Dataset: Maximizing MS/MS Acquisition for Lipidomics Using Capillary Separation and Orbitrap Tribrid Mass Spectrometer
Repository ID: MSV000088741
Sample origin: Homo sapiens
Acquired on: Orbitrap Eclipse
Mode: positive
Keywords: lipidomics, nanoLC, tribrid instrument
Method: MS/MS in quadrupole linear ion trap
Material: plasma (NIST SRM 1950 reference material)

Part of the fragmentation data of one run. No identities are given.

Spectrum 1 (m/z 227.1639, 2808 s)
strong (>30%): 54.9120 83.0581
medium (5-30%): 72.9790 100.0640
weak (<5%): 57.0270 69.0170 95.1161 121.1440

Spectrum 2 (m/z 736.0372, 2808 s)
strong (>30%): 383.7771 483.1840 509.7991 514.0920 524.1761 524.8320 545.0460 551.1220 551.9630 608.0630 618.6951 619.2420 657.9891 712.6530

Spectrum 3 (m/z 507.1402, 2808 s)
strong (>30%): 122.9501 381.7751 423.7400
medium (5-30%): 102.0650 104.0010 124.0340 276.2560 354.2270 354.6851 382.3430 395.7480 412.2180 448.2250 465.9991

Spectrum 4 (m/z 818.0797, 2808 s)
strong (>30%): 135.0540 137.0950 184.0060 224.9321 427.6520 537.8370 553.0811 584.9110
medium (5-30%): 185.0890 356.7830 495.9831 594.8080 734.4330 739.9400

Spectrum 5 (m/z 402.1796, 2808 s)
strong (>30%): 99.0301 221.0370 222.1080 224.9660 226.0000 239.0250 240.1050 296.1850 300.0430
medium (5-30%): 100.0441 149.0390 167.0020 171.1760 295.1460

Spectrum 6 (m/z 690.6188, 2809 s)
strong (>30%): 184.0730 369.1890
medium (5-30%): 84.9720 94.9720 147.1321 149.1341 161.0671 175.1330 217.2341 233.0880 243.1650 257.3021 548.9980 675.4241

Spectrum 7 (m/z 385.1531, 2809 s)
strong (>30%): 223.1021 225.0381 226.0480 227.0540 241.0360
medium (5-30%): 72.8960 91.0510 149.0010 166.9570 221.0350 240.0941 297.0070 299.1400 301.0490

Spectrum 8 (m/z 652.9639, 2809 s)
strong (>30%): 471.8880 513.7860 556.0041
medium (5-30%): 387.7401 403.3910 429.7760 444.9541 472.2190 486.0271 486.5860 486.9590 528.9400 531.8491 588.1111

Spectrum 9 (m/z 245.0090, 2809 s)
strong (>30%): 54.9510 68.9880 83.0740 84.0480 95.0671 99.0970 118.9820 143.0320 144.9810 160.9150 162.8840 175.1850 216.9940 227.1851

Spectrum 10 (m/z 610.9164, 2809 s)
strong (>30%): 355.0580 356.0590
medium (5-30%): 72.9870 91.0040 238.9540 239.9700 285.0271 299.0020 299.9160 419.9210 426.6800 468.9030 510.8271 542.9840

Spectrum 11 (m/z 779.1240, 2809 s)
strong (>30%): 374.3511 387.0191 387.8470 429.0380 429.7821 471.7121 472.2290 513.6041 514.0131 544.9951 546.1160 550.0310 581.9901 608.9691

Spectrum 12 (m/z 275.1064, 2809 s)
strong (>30%): 105.0201 197.1360 257.0990
medium (5-30%): 56.9530 80.9740 95.0630 107.0160 109.0001 120.9880 134.9950 147.0421 149.1280 160.9450 201.2270

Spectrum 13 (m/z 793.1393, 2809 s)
strong (>30%): 102.0501
medium (5-30%): 104.1390 121.0570 183.9301 315.2420 316.1860 373.2810 427.4901 475.3170 481.1311 524.2770 539.9590 550.1620 581.9950

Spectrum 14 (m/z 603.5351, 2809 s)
strong (>30%): 603.5441
medium (5-30%): 67.0150 69.0831 81.0230 83.0640 95.0731 97.0391 102.0260 109.1110 111.0980 121.1600 135.0730 265.2080 455.7340

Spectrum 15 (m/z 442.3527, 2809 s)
strong (>30%): 58.9460 87.9980 99.0900 102.0730
medium (5-30%): 56.9330 60.0350 100.0891 117.0630 163.0980 353.1020 356.8340 372.7450 400.4191 424.3620

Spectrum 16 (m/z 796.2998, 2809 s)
strong (>30%): 102.0670 184.0311
medium (5-30%): 185.1050 468.7360 552.9070 585.0140
weak (<5%): 510.8000 523.3771 557.7061

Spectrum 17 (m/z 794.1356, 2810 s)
strong (>30%): 184.0661 551.0310
medium (5-30%): 124.0180 125.0440 133.0981 466.0921 508.8590 510.0280 550.7120 583.1151 650.1600 658.7390 688.2620 752.1470

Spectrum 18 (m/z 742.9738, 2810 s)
strong (>30%): 468.9290 496.0390 510.9311 537.8990 619.8730
medium (5-30%): 184.0441 398.7600 411.6931 427.0090 453.6880 454.2070 577.7800 620.4960 700.9620

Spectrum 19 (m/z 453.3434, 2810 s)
strong (>30%): 435.3810 453.3391
medium (5-30%): 209.1930 210.2281
weak (<5%): 89.0780 95.0130 120.9781 226.0561 336.3520 355.8250 383.6620 401.1731 417.3961 435.8570

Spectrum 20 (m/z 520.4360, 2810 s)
strong (>30%): 104.0840 183.9740
medium (5-30%): 158.8991 167.1120 183.1490 239.0880 264.2961 299.0961 300.1451 375.2231 383.4540 415.9130 461.3491 502.3271

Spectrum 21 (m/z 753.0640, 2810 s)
strong (>30%): 183.9940
medium (5-30%): 88.0920 102.0990 356.8220 384.8950 399.8160 414.8050 426.7921 468.9140 632.9190
weak (<5%): 89.1101 440.7951 509.4270 524.9440

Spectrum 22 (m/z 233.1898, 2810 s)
strong (>30%): 56.9310 59.0061 95.1210 135.0140 177.1410 215.0090
medium (5-30%): 80.9051 148.9130 159.0171 173.0190 178.0180 187.1541 191.1380 205.1110

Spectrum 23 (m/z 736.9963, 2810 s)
strong (>30%): 74.0910 88.0200 102.0540 426.8340 468.8011 510.8710 552.9540 658.9330
medium (5-30%): 356.7730 384.8020 399.8300 484.0101 616.9750 621.5280

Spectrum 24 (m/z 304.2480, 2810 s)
strong (>30%): 69.0720 111.0051 113.0251
medium (5-30%): 54.8910 73.0020 83.0900 88.1210 99.1180 199.1191 215.1450 286.1051
weak (<5%): 80.9051 92.8950 117.0430

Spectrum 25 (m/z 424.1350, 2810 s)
strong (>30%): 99.0870
medium (5-30%): 89.0640 102.1050 352.2041 353.6900 354.0400 381.7630
weak (<5%): 56.9060 132.9900 157.1261 354.3830

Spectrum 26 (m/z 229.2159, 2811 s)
strong (>30%): 99.9690
medium (5-30%): 114.0910 115.0591
weak (<5%): 55.0111 73.0050

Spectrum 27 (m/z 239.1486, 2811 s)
strong (>30%): 56.9360 58.9440 94.9940 237.1260
medium (5-30%): 54.9321 69.0471 93.0940 107.0001 109.0660 111.0020 120.9160 135.1380 195.0900 219.1831

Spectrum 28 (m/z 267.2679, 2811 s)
strong (>30%): 56.8921
medium (5-30%): 71.0910 83.0780 95.0390 97.0400 98.9980 100.9331 123.0861 149.0740 163.0261 179.1690 211.1591 225.1430 249.1191

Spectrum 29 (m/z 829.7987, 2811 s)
strong (>30%): 570.5861
medium (5-30%): 95.0700 184.0570 225.1461 523.3110 523.6460 646.4000
weak (<5%): 81.0860 272.1601

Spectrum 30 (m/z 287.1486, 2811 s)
strong (>30%): 99.1121 111.1420
medium (5-30%): 54.9251 57.0031 81.0600 95.0651 123.0480 125.0130 147.0110 149.0240 160.9600 175.0010 227.0760 268.9771

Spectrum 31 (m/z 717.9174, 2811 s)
strong (>30%): 184.0950 416.6980 429.7720 470.7440 471.9841 486.6701 496.8860 510.7530 513.9800 526.8320 553.8730 566.8610 582.0380 609.1220

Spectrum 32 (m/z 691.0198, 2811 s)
strong (>30%): 422.8860 465.0610 506.8280 522.1221 548.9890
medium (5-30%): 352.7491 356.4380 380.8670 386.8371 440.8300 479.0781 507.2100 511.8620 581.0471

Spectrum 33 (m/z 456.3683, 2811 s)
strong (>30%): 102.1220
medium (5-30%): 73.9940 396.1591 438.0760
weak (<5%): 86.0091 271.2390 306.2840 375.4101 376.7551 395.1701

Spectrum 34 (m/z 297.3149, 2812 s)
strong (>30%): 54.9670 57.0151 225.0970 226.9870
medium (5-30%): 69.0061 70.9241 72.9800 81.0490 82.9950 91.0940 93.1081 97.0020 111.0581 226.0740

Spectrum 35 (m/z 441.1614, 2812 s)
strong (>30%): 88.0721 99.0480 102.1271 357.6570 371.7010
medium (5-30%): 56.9820 59.0110 60.0130 74.1060 99.9981 299.3680 353.1290 389.3311 400.0941

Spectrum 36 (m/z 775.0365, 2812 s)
strong (>30%): 315.3050 425.7880 467.8940 509.9290 513.7441 541.9320 577.8580
medium (5-30%): 314.2981 383.6950 482.8221 537.0640 604.9910 714.9390 715.3251

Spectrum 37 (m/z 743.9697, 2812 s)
strong (>30%): 454.7450 469.8670 496.7610 511.8630 525.9860 538.9540 620.8950
medium (5-30%): 384.8030 400.7690 427.7900 483.8970 510.8320 621.6130 701.9770

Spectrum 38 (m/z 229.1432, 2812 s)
strong (>30%): 100.0551
medium (5-30%): 54.9571 56.9641 68.9771 83.0711 88.1100 95.0880 114.0301 115.0980 151.0900
weak (<5%): 105.0090 108.1150 142.0940 211.1321

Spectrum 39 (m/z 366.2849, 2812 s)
strong (>30%): 56.9490 58.9640 88.1050 101.1370 102.1110 157.0870
medium (5-30%): 66.9470 82.9330 86.0331 89.0370 113.9230 114.9470 191.1270 348.1870

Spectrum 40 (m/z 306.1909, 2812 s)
strong (>30%): 88.0300 99.0520
medium (5-30%): 56.9340 72.9680 106.9241 112.9680 165.1750 246.0531 288.0871
weak (<5%): 144.9641 179.0760 189.8990 260.2650 270.1071

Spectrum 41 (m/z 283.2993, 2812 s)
strong (>30%): 88.0360 142.1410
medium (5-30%): 54.9330

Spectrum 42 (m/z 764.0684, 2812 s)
strong (>30%): 88.0710
medium (5-30%): 123.1540 325.6981 380.7420 412.4671 482.1830 496.9550 510.7390 511.8220 539.0060 620.5980 621.1030 623.7391 690.4951

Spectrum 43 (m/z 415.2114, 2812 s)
strong (>30%): 119.1050 120.1160
medium (5-30%): 72.9461 74.0230 88.0110 91.0040 102.0861 110.9960 129.0560 216.0911 254.9561 344.9870 345.8100 346.1610

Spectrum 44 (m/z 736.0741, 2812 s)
strong (>30%): 383.8320 399.8540 425.9081 467.7010 510.0010 514.8091 524.9350 536.9131 551.5001 551.9790 607.5551 615.9250 618.9551 657.8610

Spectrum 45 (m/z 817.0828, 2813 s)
strong (>30%): 184.0000
medium (5-30%): 86.0750 148.9791 185.1160 186.0311 355.1201 440.9300 482.8010 534.8320 535.1370 595.0340 711.1420
weak (<5%): 484.9860 636.7661

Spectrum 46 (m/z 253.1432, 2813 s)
strong (>30%): 56.9840 68.9410 97.0550 98.9930 109.0870 122.9911 140.9971 179.2280 197.2150 228.9751
medium (5-30%): 54.9930 80.9451 83.1200 235.1000

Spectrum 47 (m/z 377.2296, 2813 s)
strong (>30%): 102.0851 336.1800
medium (5-30%): 70.9780 135.0900 335.0101
weak (<5%): 56.9380 89.0930 123.0551 179.1180 360.1560

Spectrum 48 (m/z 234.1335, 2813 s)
strong (>30%): 111.0620 155.0990 172.9640 217.1080
medium (5-30%): 44.9090 55.0140 71.0930 88.9910 101.0931 129.1090 146.9830 178.0801 199.1671 206.1090

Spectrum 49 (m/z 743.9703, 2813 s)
strong (>30%): 88.0980 286.2340 498.8310 513.8860 540.8590 622.9540
medium (5-30%): 184.1440 401.6520 414.8490 456.6600 457.0181 527.9560 538.7621 580.8950

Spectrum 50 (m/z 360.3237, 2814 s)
strong (>30%): 98.9761 100.0841
medium (5-30%): 54.9300 56.9870 95.0810 270.1430 341.0910
weak (<5%): 81.0620 83.0951 97.0890 177.1620 226.0961

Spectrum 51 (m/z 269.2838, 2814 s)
strong (>30%): 99.0171
medium (5-30%): 54.9711 57.0001 80.9500
weak (<5%): 82.9540 97.0820

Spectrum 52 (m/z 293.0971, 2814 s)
strong (>30%): 101.0520 123.0280
medium (5-30%): 57.0260 58.9420 71.0580 95.0700 109.0741 135.1450 149.0090 193.0610 197.0260 232.9910 251.2101 275.1941

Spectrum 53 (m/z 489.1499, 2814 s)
strong (>30%): 74.0641 105.0501 123.0250 401.0040 411.2290 419.1121
medium (5-30%): 73.0800 91.0651 118.9890 328.2001 377.3061 402.8840 418.1511 418.6820

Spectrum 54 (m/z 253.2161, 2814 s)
strong (>30%): 56.9940 95.1000 99.0120 141.0040 179.0610 197.0890 229.0130
medium (5-30%): 69.0831 70.8810 80.9810 83.0390 96.9880 123.1311 235.1261

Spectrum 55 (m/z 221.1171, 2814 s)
strong (>30%): 72.9501 74.0561 90.9680 92.0171
medium (5-30%): 56.9510 86.9460 137.9361 166.0120 194.2480
weak (<5%): 94.9700 110.1180 131.9840 162.0220 180.0430

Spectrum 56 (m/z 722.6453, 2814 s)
strong (>30%): 73.9740
medium (5-30%): 89.1130 102.0891 147.0400 184.0840 283.1351 431.5270 440.4560 489.9581 582.9620 598.4060 623.7810 677.4120 704.6950

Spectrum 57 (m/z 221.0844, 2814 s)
strong (>30%): 149.0060
medium (5-30%): 56.9420 72.9450 75.0080 91.0571 93.0860 177.0590 208.9301
weak (<5%): 95.0710 121.0660 181.0161

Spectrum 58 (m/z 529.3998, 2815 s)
strong (>30%): 104.0930 184.0331
medium (5-30%): 86.0990 135.1010 511.3440
weak (<5%): 86.9521 87.9020 121.1360 133.1380 417.0120 429.3060 455.1960 494.5581

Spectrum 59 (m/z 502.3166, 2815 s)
strong (>30%): 88.0751
medium (5-30%): 74.0160 102.1380 359.2800 502.3151
weak (<5%): 74.9500 119.0390 362.2600

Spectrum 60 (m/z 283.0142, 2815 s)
strong (>30%): 88.1161 142.0290
medium (5-30%): 54.9810

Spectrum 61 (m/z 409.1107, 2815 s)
strong (>30%): 228.9690 270.9821
medium (5-30%): 57.0420 87.0870 111.0111 195.1890 210.8541 217.1830 227.1470 349.1550 352.7260 354.4030 373.2030 391.4431

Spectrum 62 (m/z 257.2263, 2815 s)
strong (>30%): 54.9301 56.9481 69.0760 71.0080 80.9810 83.0680 95.1040 96.9810 121.0090 142.1400 183.1150 187.0441 201.1080 239.2820

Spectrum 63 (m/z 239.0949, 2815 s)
strong (>30%): 57.0290 222.1180
medium (5-30%): 68.9391 73.0080 83.0210 84.9850 90.9750 94.9480 96.9741 100.0780 180.0900 183.9320 198.1491 211.9440

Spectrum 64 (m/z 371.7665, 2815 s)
strong (>30%): 357.7671
medium (5-30%): 72.9930 285.9890 356.0861
weak (<5%): 91.0930 284.9641

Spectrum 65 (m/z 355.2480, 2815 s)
strong (>30%): 56.9510 73.0800 91.0900 92.0320 285.0220 285.9580
medium (5-30%): 71.0380 74.0120 93.0971 148.1630 176.9790 249.2070 250.1320 269.8891

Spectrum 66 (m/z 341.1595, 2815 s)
strong (>30%): 56.9780 73.0711 73.9880 91.0011 91.9390 99.0731 100.0651 326.0060
medium (5-30%): 54.9830 70.9671 74.9440 85.0951 102.1190 121.0000

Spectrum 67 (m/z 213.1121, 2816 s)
strong (>30%): 54.9841 56.9110 69.0810 97.0151 99.0120 107.0920 111.0650 125.1011 126.0241 157.0361
medium (5-30%): 83.0161 88.0540 94.8871 195.0681

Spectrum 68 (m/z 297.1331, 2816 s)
strong (>30%): 57.0221 225.1400 227.0050
medium (5-30%): 68.9850 70.9581 73.0080 83.0730 91.0680 111.1380 121.0690 226.0680 228.9970 281.0500 283.0451

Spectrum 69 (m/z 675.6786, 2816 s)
strong (>30%): 369.4520 383.8750 425.8711 467.7200 468.0630 509.9370 524.8640 552.0820
medium (5-30%): 135.0730 184.0960 355.8140 398.8080 440.7591 482.7680

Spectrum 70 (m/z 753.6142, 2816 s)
strong (>30%): 183.9671 185.0510
medium (5-30%): 186.0451
weak (<5%): 86.0770 124.9501 570.3270 570.8120

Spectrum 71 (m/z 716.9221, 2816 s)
strong (>30%): 385.7650 426.6971 427.8240 468.8620 469.8810 511.9910 579.9470 607.0490
medium (5-30%): 357.7161 384.8750 441.7171 484.7921 515.8080 543.9900

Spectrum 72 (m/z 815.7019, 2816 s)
strong (>30%): 184.0511
medium (5-30%): 86.1111 185.0710
weak (<5%): 757.5580

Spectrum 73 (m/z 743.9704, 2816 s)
strong (>30%): 88.0230 183.9250 541.9450
medium (5-30%): 74.0881 286.3080 287.1721 384.7631 429.8510 456.8331 471.7991 500.0070 515.1340 605.6800 624.0490

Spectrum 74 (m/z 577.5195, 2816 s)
strong (>30%): 69.0140 71.0380 83.1031 95.0300 97.0950 109.1230 121.0391 135.0780 239.0871 265.2650
medium (5-30%): 67.0150 107.1161 111.0650 123.1160

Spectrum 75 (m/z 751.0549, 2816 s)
strong (>30%): 229.1180 250.8130 400.9510 482.8430 497.8320 529.9010 551.1720 571.7170 573.2360 580.0610 621.7100 627.5480 630.8521 708.4790

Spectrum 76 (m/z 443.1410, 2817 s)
strong (>30%): 203.1071
medium (5-30%): 56.9921 71.0250 139.0990 185.1120
weak (<5%): 121.1570 240.0250

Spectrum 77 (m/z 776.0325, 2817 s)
strong (>30%): 426.8210 468.9050 510.8850 514.8950 542.8781 578.8920 605.9340 715.9960
medium (5-30%): 384.9580 399.7120 441.7891 483.8060 526.9141 552.9460

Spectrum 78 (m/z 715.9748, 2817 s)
strong (>30%): 356.7161 384.8361 426.7790 441.8400 468.7990 510.8810 514.8201 542.9141 578.9120 605.9810
medium (5-30%): 399.7281 483.7900 563.9330 564.8290

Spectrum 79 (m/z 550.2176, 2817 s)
strong (>30%): 356.7740 384.7030 426.7680 468.7990
medium (5-30%): 222.1310 223.0440 239.0990 240.0741 241.0890 510.9070
weak (<5%): 226.1070 226.9930 242.0551 301.9670

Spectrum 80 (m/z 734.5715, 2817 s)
strong (>30%): 183.9750
medium (5-30%): 85.1171 180.8301 184.9150 525.5310 552.0880 665.1060
weak (<5%): 86.0401 87.9750 485.2361 496.9180 524.8900 531.5170 665.5440

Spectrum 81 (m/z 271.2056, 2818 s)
strong (>30%): 88.0370 130.0900 142.0810 229.1051
medium (5-30%): 54.9821 57.0271 70.9171 81.0281 99.0530 109.1241 147.1810 149.0800 154.9730 253.0560

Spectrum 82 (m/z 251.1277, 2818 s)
strong (>30%): 58.9880
medium (5-30%): 56.9741 95.0660 98.9110 119.9830 148.9711 153.0311 233.0140
weak (<5%): 109.1420 117.0220 123.0351 135.1200 163.0160 177.1370

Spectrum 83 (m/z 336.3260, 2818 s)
strong (>30%): 56.9210 81.1010 83.0580 88.1231 89.0130 95.0180 97.0220 109.1161 111.0410 121.1230 122.9830 149.0070 161.1190 319.2081

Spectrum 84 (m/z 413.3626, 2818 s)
strong (>30%): 102.0800 357.6990 385.9510
medium (5-30%): 56.9290 70.9861 74.0491 94.9851 110.9050 128.9750 146.9080 211.1631 277.0741 354.9890 358.2101

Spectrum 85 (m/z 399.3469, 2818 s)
strong (>30%): 88.0940 249.1170 267.1940 277.1880 372.7460
medium (5-30%): 56.9290 70.9610 102.0750 111.0260 220.9911 238.9570 295.2790 356.9521 358.8590

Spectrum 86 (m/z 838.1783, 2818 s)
strong (>30%): 183.9960
medium (5-30%): 102.0360 109.0941 328.0461 406.8110 427.0131 552.9470 554.0391 559.6750 578.4470 578.7850 584.0070 584.9450 820.0470

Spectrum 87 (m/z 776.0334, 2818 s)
strong (>30%): 428.7921 512.9540 580.8561 607.9351 717.8850
medium (5-30%): 102.0870 402.7940 516.0361 516.7420 544.0511 544.7971 554.9570 566.8870 718.2031

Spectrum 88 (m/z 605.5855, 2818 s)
strong (>30%): 81.0860 95.0320 299.2490 346.3271 570.5781
medium (5-30%): 66.9790 69.0250 70.9920 83.0690 109.0581 121.0930 264.2210 265.2711 386.9060

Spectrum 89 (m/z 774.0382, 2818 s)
strong (>30%): 221.0851 225.0100 239.1690 240.1270 370.1260 465.8740 507.9390 539.8511 575.9440 712.9150
medium (5-30%): 148.8830 299.9360 313.1120 511.8930

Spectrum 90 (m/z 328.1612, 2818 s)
strong (>30%): 221.0291 239.0680 328.1620
medium (5-30%): 57.0210 71.0291 73.0170 91.0270 98.9370 225.0760 232.9890 234.0440 243.0230
weak (<5%): 97.0000 310.0811

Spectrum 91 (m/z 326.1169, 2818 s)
strong (>30%): 241.9541
medium (5-30%): 57.0210 58.9430 88.0730 116.9730 120.9090 284.0601
weak (<5%): 141.8761 165.2041 182.8930 211.2221 224.1071 225.0001 266.1470
